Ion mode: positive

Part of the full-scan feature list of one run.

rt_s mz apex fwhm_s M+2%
592 159.975 1.5e1 4 -
593 141.966 4.3e1 9 -
594 113.968 5.8e1 41 -
596 110.021 3.3e1 73 -
596 184.991 2.4e1 10 -
596 184.011 1.2e1 5 -
599 112.961 1.4e1 8 -
600 387.200 1.6e1 4 -
601 186.962 4.6e1 11 -
601 100.510 2.8e1 24 -
604 416.225 4.7e1 4 -
604 461.276 2.7e1 3 -
605 447.255 2.2e1 3 -
605 156.971 1.2e1 6 -
606 115.968 2.9e1 10 -
609 111.523 2.2e1 34 -
610 360.315 4.8e1 6 -
610 191.185 2.9e1 5 -
610 293.219 2.2e1 4 -
610 297.254 2.0e1 7 -
611 360.321 4.1e1 5 -
611 135.119 3.7e1 5 -
611 121.103 1.5e1 3 -
611 139.991 2.7e1 12 -
611 347.307 2.4e1 4 -
611 241.893 1.9e1 7 -
613 111.121 2.1e1 2 -
613 113.968 5.3e1 23 -
613 277.227 1.7e1 3 -
614 186.964 5.5e1 16 -
614 1032.537 2.1e1 5 -
614 159.973 1.7e1 5 -
614 113.018 1.4e1 23 -
614 153.993 1.4e1 8 -
616 347.311 1.5e1 5 -
616 337.241 6.3e1 3 -
616 158.006 2.1e1 8 -
617 184.992 2.7e1 11 -
617 297.244 2.4e1 9 -
617 151.102 1.6e1 6 -
617 404.347 5.2e1 10 -
617 191.183 3.9e1 5 -
617 376.312 3.3e1 3 -
618 404.338 3.8e1 4 -
618 115.965 2.4e1 4 -
620 515.326 5.1e1 3 -
620 704.835 3.5e1 3 -
620 368.647 2.6e1 4 -
620 706.824 2.6e1 3 -
620 262.227 2.4e1 3 -
620 420.335 2.1e1 5 -
620 615.307 2.0e1 3 -
620 1044.523 1.6e1 2 -
620 365.656 1.5e1 5 -
620 279.231 1.5e1 3 -
620 568.239 2.2e1 4 -
620 573.255 1.6e1 4 -
621 130.968 3.6e1 4 -
622 143.967 2.5e1 5 -
622 113.021 1.4e1 5 -
623 474.250 1.5e1 4 -
623 376.312 3.6e1 4 -
623 341.277 2.1e1 5 -
624 341.269 2.3e1 5 -
624 154.996 2.1e1 27 -
625 158.006 1.9e1 6 -
625 111.985 1.9e1 7 -
625 115.969 2.5e1 9 -
625 143.965 2.1e1 6 -
626 434.354 2.0e1 3 -
626 112.520 1.8e1 11 -
628 139.990 2.7e1 11 -
629 181.127 2.1e1 4 -
629 492.283 4.3e1 5 -
629 186.967 3.9e1 9 -
630 452.251 2.1e1 4 -
630 184.990 2.6e1 10 -
630 412.212 2.0e1 4 -
631 128.954 4.1e1 19 -
631 128.957 4.4e1 23 -
631 460.266 1.3e1 5 -
632 141.965 4.5e1 30 -
632 143.968 2.0e1 8 -
632 158.010 1.8e1 9 -
633 111.524 2.0e1 6 -
633 158.003 1.5e1 3 -
633 111.985 1.4e1 6 -
635 130.969 3.2e1 7 -
635 707.833 2.8e1 5 -
635 731.795 2.8e1 4 -
635 480.318 1.8e1 7 -
636 1382.204 5.8e1 3 -
636 1377.751 4.7e1 3 -
636 703.843 4.2e1 3 -
636 571.245 3.3e1 5 -
636 269.181 3.0e1 4 -
636 286.129 2.9e1 6 -
636 285.128 2.6e1 4 -
636 1070.478 2.0e1 3 -
636 426.279 1.7e1 3 -
636 715.337 6.0e1 5 -
636 1380.713 5.7e1 4 -
636 1381.210 4.2e1 3 -
636 668.359 3.2e1 5 -
636 279.235 2.8e1 5 -
636 1409.693 2.7e1 3 -
636 703.336 2.7e1 4 -
636 1384.221 2.3e1 3 -
636 1069.990 2.2e1 4 -
636 479.306 2.1e1 4 -
636 229.151 2.1e1 5 -
636 263.243 1.9e1 5 -
636 471.080 1.7e1 6 -
637 336.263 4.1e1 6 -
637 728.290 3.5e1 5 -
637 595.300 3.2e1 6 -
637 309.210 3.1e1 6 -
637 633.292 2.3e1 6 -
637 651.250 1.6e1 3 -
637 674.311 1.5e1 3 -
637 595.290 3.7e1 5 -
637 111.521 2.2e1 11 -
638 468.313 4.8e1 4 -
639 113.967 5.4e1 13 -
641 432.219 2.6e1 4 -
641 469.145 2.5e1 4 -
641 130.970 3.0e1 6 -
641 410.196 1.4e1 3 -
641 575.209 1.3e1 4 -
642 141.965 3.6e1 6 -
642 130.016 1.6e1 4 -
643 617.243 4.0e1 5 -
643 286.627 3.2e1 4 -
644 540.309 3.7e1 4 -
644 287.131 2.3e1 4 -
644 287.627 2.2e1 4 -
644 546.283 1.9e1 3 -
644 241.889 1.4e1 8 -
644 286.124 1.9e1 4 -
644 104.110 1.5e1 4 -
645 158.008 2.2e1 13 -
645 140.997 1.4e1 5 -
645 574.255 1.3e1 4 -
646 184.990 2.3e1 4 -
646 111.987 1.7e1 10 -
646 143.966 1.8e1 7 -
646 241.886 1.6e1 4 -
648 110.020 3.6e1 49 -
649 130.971 3.4e1 28 -
650 112.518 1.5e1 6 -
652 113.018 1.6e1 9 -
654 154.993 1.7e1 3 -
654 141.998 1.3e1 4 -
655 143.966 2.2e1 4 -
655 111.985 1.8e1 10 -
656 186.959 3.5e1 4 -
656 241.890 1.7e1 7 -
656 169.980 1.4e1 5 -
657 130.010 1.5e1 4 -
658 184.989 2.0e1 3 -
659 351.150 2.9e1 4 -
659 335.268 2.3e1 6 -
659 349.150 1.5e1 4 -
659 595.302 4.8e1 4 -
659 158.007 2.3e1 19 -
659 141.004 2.0e1 10 -
659 112.965 1.4e1 8 -
660 113.967 4.8e1 19 -
660 141.962 4.0e1 9 -
660 348.143 2.2e1 5 -
660 186.967 3.7e1 4 -
661 648.205 1.6e1 2 -
661 139.991 3.9e1 19 -
662 186.962 4.7e1 8 -
662 184.993 2.7e1 4 -
662 143.963 2.4e1 6 -
663 432.888 2.2e1 5 -
664 115.969 2.7e1 35 -
665 139.994 3.6e1 11 -
666 482.328 1.5e1 4 -
668 186.967 3.9e1 5 -
668 494.329 1.7e1 11 -
668 506.276 1.6e1 4 -
668 487.253 6.0e1 3 -
668 469.245 3.0e1 4 -
668 558.176 2.4e1 5 -
668 241.889 2.0e1 6 -
668 112.968 1.3e1 6 -
669 561.178 2.0e1 6 -
670 155.000 1.8e1 4 -
671 113.968 4.6e1 30 -
671 112.520 1.5e1 12 -
673 276.170 2.1e1 5 -
673 113.017 1.9e1 18 -
673 158.009 1.4e1 6 -
673 139.990 3.3e1 10 -
674 128.955 3.2e1 8 -
674 143.965 2.7e1 24 -
674 101.070 1.3e1 3 -
675 241.891 1.7e1 3 -
675 622.272 1.4e1 4 -
676 619.260 3.4e1 3 -
676 287.634 3.1e1 3 -
676 240.102 3.0e1 4 -
676 184.992 2.4e1 3 -
676 542.333 2.1e1 4 -
677 412.219 3.4e1 4 -
677 601.268 1.7e1 6 -
677 562.289 1.5e1 3 -
677 288.633 2.3e1 3 -
677 101.073 1.5e1 8 -
678 633.204 3.7e1 6 -
678 581.295 2.9e1 4 -
678 635.212 5.3e1 5 -
678 632.209 4.7e1 4 -
678 112.518 1.6e1 13 -
679 186.966 3.5e1 4 -
679 637.221 2.1e1 5 -
679 241.886 1.7e1 4 -
681 335.263 4.9e1 3 -
681 568.241 3.1e1 5 -
681 286.127 2.1e1 4 -
682 337.284 3.5e1 6 -
682 569.247 3.0e1 5 -
682 625.316 1.5e1 3 -
682 141.963 3.9e1 16 -
682 701.378 3.2e1 5 -
683 355.287 5.0e1 5 -
683 732.314 3.3e1 4 -
683 128.954 2.8e1 8 -
683 696.428 5.4e1 4 -
683 263.239 3.3e1 4 -
683 368.160 2.5e1 3 -
684 141.000 1.5e1 6 -
684 369.161 1.4e1 4 -
684 130.013 1.4e1 2 -
688 1063.437 2.2e1 3 -
688 443.192 1.6e1 3 -
688 281.090 1.5e1 6 -
688 1009.511 6.3e1 4 -
688 558.183 5.9e1 4 -
688 559.180 5.5e1 4 100
688 259.208 5.4e1 4 -
688 229.053 4.1e1 5 -
688 241.202 3.5e1 5 -
688 563.198 2.7e1 5 -
688 532.224 2.3e1 3 -
688 211.039 1.4e1 4 -
688 300.982 1.3e1 4 -
689 534.219 3.5e1 5 -
689 577.214 2.3e1 4 -
689 500.276 2.1e1 4 -
689 443.179 1.5e1 7 -
689 985.566 4.7e1 4 -
689 467.130 2.9e1 5 -
689 471.256 2.3e1 3 -
689 1012.535 2.2e1 6 -
689 1038.472 2.1e1 3 -
689 562.179 1.7e1 7 -
689 490.281 1.4e1 6 -
689 1062.465 1.4e1 4 -
690 155.000 2.2e1 4 -
691 113.018 1.4e1 5 -
691 1024.598 4.7e1 3 -
691 540.763 2.4e1 3 -
691 1027.617 2.0e1 3 -
691 525.025 1.5e1 3 -
692 576.268 2.7e1 3 -
692 502.332 2.2e1 4 -
692 1128.571 1.7e1 3 -
692 547.806 4.1e1 5 -
692 806.966 3.2e1 3 -
692 278.628 3.2e1 4 -
692 335.170 2.3e1 4 -
692 184.080 1.6e1 2 -
692 1067.120 1.4e1 3 -
693 619.258 5.2e1 6 -
693 807.969 4.1e1 2 -
693 240.108 3.4e1 4 -
693 289.634 2.5e1 5 -
693 574.256 2.1e1 7 -
693 588.253 1.5e1 3 -
693 287.129 3.6e1 7 -
693 184.988 2.2e1 4 -
694 632.201 3.8e1 6 -
694 128.955 2.8e1 15 -
695 633.203 5.4e1 2 -
695 596.316 3.4e1 4 -
695 241.885 1.4e1 6 -
695 405.269 3.2e1 3 -
695 1151.534 1.4e1 6 -
696 610.251 3.5e1 5 -
696 311.031 3.3e1 4 -
696 1149.534 3.2e1 2 -
696 545.777 2.4e1 4 -
696 1147.524 2.3e1 4 -
696 1085.552 2.2e1 3 -
696 115.970 1.9e1 7 -
696 802.432 1.8e1 3 -
696 409.197 1.7e1 4 -
697 262.233 4.8e1 4 -
697 309.215 3.9e1 3 -
697 423.283 3.6e1 3 -
697 1083.583 2.7e1 4 -
697 407.189 2.7e1 5 -
697 799.937 2.3e1 3 -
697 541.778 1.5e1 3 -
697 243.214 6.1e1 5 -
697 286.127 4.7e1 5 -
697 1082.544 4.3e1 4 -
697 336.264 3.6e1 2 -
697 406.186 2.3e1 4 -
698 286.122 3.7e1 4 -
698 309.032 2.1e1 4 -
698 141.966 3.2e1 4 -
699 140.997 1.6e1 3 -
699 487.246 1.6e1 3 -
700 158.005 1.8e1 10 -
700 141.989 1.4e1 3 -
700 140.963 1.2e1 3 -
701 241.896 1.4e1 5 -
701 101.073 1.4e1 10 -
701 597.306 6.2e1 6 -
701 141.963 4.6e1 20 -
702 112.517 1.7e1 7 -
702 650.228 1.4e1 6 -
702 186.972 3.6e1 5 -
705 139.992 4.7e1 28 -
707 112.520 1.6e1 4 -
707 261.225 1.3e1 5 -
707 520.352 1.9e1 3 -
708 165.989 1.7e1 5 -
708 494.333 1.7e1 4 -
708 145.958 1.2e1 5 -
710 184.998 2.3e1 5 -
711 128.957 2.3e1 7 -
711 165.993 1.4e1 10 -
711 184.991 4.0e1 6 -
713 748.554 1.8e1 5 -
714 560.193 2.6e1 5 -
714 469.153 1.6e1 3 -
714 563.201 1.8e1 6 -
714 704.527 1.6e1 3 -
714 561.184 1.4e1 5 -
715 241.888 2.2e1 7 -
715 128.958 1.6e1 4 -
716 128.953 2.4e1 11 -
717 616.468 5.1e1 5 -
717 433.233 2.2e1 5 -
718 139.993 4.4e1 7 -
718 158.009 1.9e1 8 -
718 154.990 2.1e1 4 -
719 555.407 2.1e1 5 -
719 145.956 1.4e1 6 -
720 100.016 1.4e1 5 -
720 533.374 4.3e1 4 -
720 542.429 2.5e1 4 -
720 556.445 1.3e1 4 -
721 512.414 2.9e1 3 -
721 672.418 1.8e1 5 -
721 130.973 1.7e1 14 -
722 115.969 2.8e1 32 -
722 112.520 2.0e1 23 -
723 498.408 6.2e1 4 -
723 331.290 2.8e1 4 -
723 356.160 2.5e1 3 -
723 455.381 3.0e1 4 -
724 411.359 3.2e1 2 -
724 115.965 2.1e1 5 -
724 298.355 1.6e1 3 -
725 459.335 2.2e1 11 -
726 182.969 3.3e1 11 -
728 141.963 3.8e1 35 -
728 393.329 2.5e1 7 -
728 394.354 2.6e1 9 -
729 140.997 2.5e1 8 -
729 113.017 2.2e1 17 -
729 128.955 2.1e1 4 -
729 620.443 1.4e1 3 -
730 598.296 3.9e1 4 -
730 186.962 3.2e1 6 -
730 349.297 3.8e1 7 -
730 651.234 2.3e1 4 -
731 337.284 2.6e1 3 -
731 619.289 1.6e1 7 -
731 653.214 1.5e1 4 -
731 143.965 3.3e1 34 -
731 524.298 3.2e1 3 -
731 297.142 2.7e1 5 -
731 296.148 2.6e1 4 -
731 524.807 1.7e1 4 -
731 314.037 1.5e1 3 -
731 154.968 1.4e1 6 -
732 595.260 2.3e1 5 -
732 276.634 1.7e1 4 -
732 596.267 1.6e1 6 -
732 100.013 1.5e1 6 -
732 480.317 3.3e1 4 -
732 350.331 2.0e1 4 -
732 410.357 1.7e1 2 -
